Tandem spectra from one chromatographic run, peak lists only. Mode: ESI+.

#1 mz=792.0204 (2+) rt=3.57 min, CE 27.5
283.264 100
133.086 25
284.267 19
177.112 8

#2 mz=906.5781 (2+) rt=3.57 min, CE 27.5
309.279 100
133.086 32
310.283 14
177.112 9
309.315 5

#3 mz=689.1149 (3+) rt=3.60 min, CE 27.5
309.279 100
177.113 15
310.283 12
283.176 4

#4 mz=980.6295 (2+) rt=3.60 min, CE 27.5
309.279 100
177.112 8
1801.389 5
1937.674 5
1032.699 5
900.431 4

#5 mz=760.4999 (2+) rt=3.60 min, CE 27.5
309.279 100
133.086 69
177.113 19
287.151 6
155.071 5
137.060 5
111.044 5
239.150 5
131.071 5
283.175 4
331.175 4
310.283 4
113.060 4

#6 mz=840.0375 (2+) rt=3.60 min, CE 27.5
309.279 100
133.086 29
177.113 9
310.282 6

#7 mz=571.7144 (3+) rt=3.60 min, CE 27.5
184.074 100
513.285 60
512.287 60
445.270 24
504.346 23
921.746 11
460.486 9
399.344 9
312.059 8
246.259 8
133.085 7
123.948 7
188.277 6

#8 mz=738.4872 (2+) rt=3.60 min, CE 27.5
133.086 100
309.279 95
177.113 26
111.044 10
137.061 7
239.150 7
155.071 7
131.071 7
195.124 7
175.097 6
113.061 6
287.151 6
331.177 6
375.203 6
243.124 6
327.203 5
221.140 5
199.097 4
310.283 4

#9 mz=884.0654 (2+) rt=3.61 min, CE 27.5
309.279 100
133.086 29
177.112 8
310.283 7

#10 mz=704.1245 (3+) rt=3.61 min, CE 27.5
309.280 100
310.283 17
283.264 16
177.112 16
184.073 6
283.178 5
1282.668 4
327.203 4
1376.686 4

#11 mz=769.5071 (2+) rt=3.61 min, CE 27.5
283.263 100
133.086 33
177.113 8
620.634 6
849.635 6
111.044 6
857.302 5
199.096 5
407.009 5
260.097 5
137.061 4

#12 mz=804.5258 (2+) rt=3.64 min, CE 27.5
309.279 100
133.086 29
177.113 8

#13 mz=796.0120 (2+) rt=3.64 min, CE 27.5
309.280 100
133.086 35
177.113 9

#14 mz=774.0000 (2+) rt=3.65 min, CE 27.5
309.279 100
133.086 38
177.113 12

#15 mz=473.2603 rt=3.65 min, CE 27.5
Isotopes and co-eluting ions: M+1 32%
473.265 100
146.982 44
91.951 39
327.290 26
235.274 7
89.981 6
73.920 6
260.131 6
143.012 5
62.898 5
68.070 5
89.031 5

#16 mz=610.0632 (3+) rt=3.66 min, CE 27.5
309.279 100
133.086 43
310.284 13
1644.651 7
177.112 7
1728.520 7
1557.842 6
1198.777 6
1256.353 6
355.072 6
533.300 6
745.170 6
683.433 5
372.922 5
157.087 4
283.175 4

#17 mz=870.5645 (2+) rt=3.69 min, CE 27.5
309.280 100
133.086 25
177.113 9

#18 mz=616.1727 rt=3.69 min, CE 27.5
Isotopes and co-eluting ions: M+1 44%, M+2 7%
616.179 100
557.166 27
91.953 2
89.060 1
61.907 1

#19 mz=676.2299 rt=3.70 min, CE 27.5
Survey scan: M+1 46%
616.179 100
557.165 10

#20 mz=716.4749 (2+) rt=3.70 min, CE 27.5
309.279 100
133.086 51
177.113 13
243.124 5
111.044 5
265.252 4
137.060 4
287.150 4
375.202 4

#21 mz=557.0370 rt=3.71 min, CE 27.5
104.107 100
91.951 14
184.074 10
263.732 9
314.268 9

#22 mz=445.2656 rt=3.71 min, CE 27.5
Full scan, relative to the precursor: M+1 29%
91.949 100
445.269 83
163.075 29
101.925 23

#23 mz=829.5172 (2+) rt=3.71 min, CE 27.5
309.280 100
310.283 63
133.086 35
1070.373 22
893.371 19
177.112 18
247.567 16
174.899 14
299.051 14
176.226 13
174.650 12
187.763 11
153.159 11
122.171 11
130.950 10

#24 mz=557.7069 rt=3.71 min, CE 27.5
104.107 100
91.952 34
297.677 12
104.930 11
67.990 10
129.089 10

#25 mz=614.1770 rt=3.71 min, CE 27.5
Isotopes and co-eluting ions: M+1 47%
614.183 100
555.170 31
91.953 8
89.060 7
434.157 4
135.912 4
219.109 3
279.958 3
90.034 3

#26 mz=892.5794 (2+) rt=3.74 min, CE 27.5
309.280 100
133.086 25
310.283 16
177.113 9

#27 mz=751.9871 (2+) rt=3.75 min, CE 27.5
309.279 100
133.086 42
177.113 9
155.071 5
131.070 5
137.061 4

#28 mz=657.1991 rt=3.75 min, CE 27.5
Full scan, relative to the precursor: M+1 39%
616.179 100
557.166 12

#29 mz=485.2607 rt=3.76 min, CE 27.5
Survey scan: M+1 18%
485.265 100
91.951 90
146.982 40
235.166 35
167.845 30
132.886 30

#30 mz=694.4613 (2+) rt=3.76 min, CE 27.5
309.280 100
133.086 40
177.113 13
243.123 7
111.044 6
113.060 6
184.073 6
331.178 5
287.147 5
413.250 5
649.585 4
734.472 4
920.337 4

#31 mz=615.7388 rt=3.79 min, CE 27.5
557.165 100
91.949 9
91.954 8
84.921 4
146.982 4
61.907 4
463.850 4
163.094 4
554.800 4

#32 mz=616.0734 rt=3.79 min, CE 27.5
557.165 100
91.952 6
61.907 5

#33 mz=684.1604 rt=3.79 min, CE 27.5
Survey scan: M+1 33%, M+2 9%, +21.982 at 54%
91.951 100
656.167 95
521.138 92
89.060 71
594.167 57
133.086 49
625.784 42
87.045 33
112.965 28
223.037 27
112.104 27

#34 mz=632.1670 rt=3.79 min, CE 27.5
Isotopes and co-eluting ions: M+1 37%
632.175 100
91.953 56
572.155 38
614.158 27
343.862 25
563.398 22
91.948 22
94.022 21
54.004 20
65.076 18
94.865 17

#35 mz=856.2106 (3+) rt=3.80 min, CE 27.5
311.296 100
177.113 26
2356.499 23
1527.486 22
309.278 18
327.203 17
1274.552 17
636.775 17
310.283 13
190.192 12
247.384 11

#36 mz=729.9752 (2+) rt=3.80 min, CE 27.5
309.279 100
133.086 34
177.112 9
184.074 7
137.060 5
763.567 5
422.647 5
662.825 4
842.673 4
155.071 4
111.044 4
208.568 4

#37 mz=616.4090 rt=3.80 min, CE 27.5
557.165 100
91.951 6

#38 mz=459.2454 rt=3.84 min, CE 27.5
91.952 100
459.249 64
146.982 35
107.051 33
159.182 27
287.045 26

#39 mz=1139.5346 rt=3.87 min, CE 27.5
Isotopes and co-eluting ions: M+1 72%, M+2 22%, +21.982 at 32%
616.179 100
86.097 11
146.982 4

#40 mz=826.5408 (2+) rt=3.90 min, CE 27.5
309.279 100
133.087 61
177.113 18
311.295 13
307.264 10
337.231 9
184.076 9
262.396 9
382.847 8
155.070 8
113.926 6
114.014 5

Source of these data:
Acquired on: Thermo Q Exactive Orbitrap
Study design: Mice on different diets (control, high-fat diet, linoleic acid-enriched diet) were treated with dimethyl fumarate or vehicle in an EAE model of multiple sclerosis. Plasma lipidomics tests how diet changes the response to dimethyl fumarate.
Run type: pooled QC
This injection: material: Blood (plasma); chromatography: Reversed phase; Thermo Acclaim C30 (150 x 2.1mm,3um)
Title: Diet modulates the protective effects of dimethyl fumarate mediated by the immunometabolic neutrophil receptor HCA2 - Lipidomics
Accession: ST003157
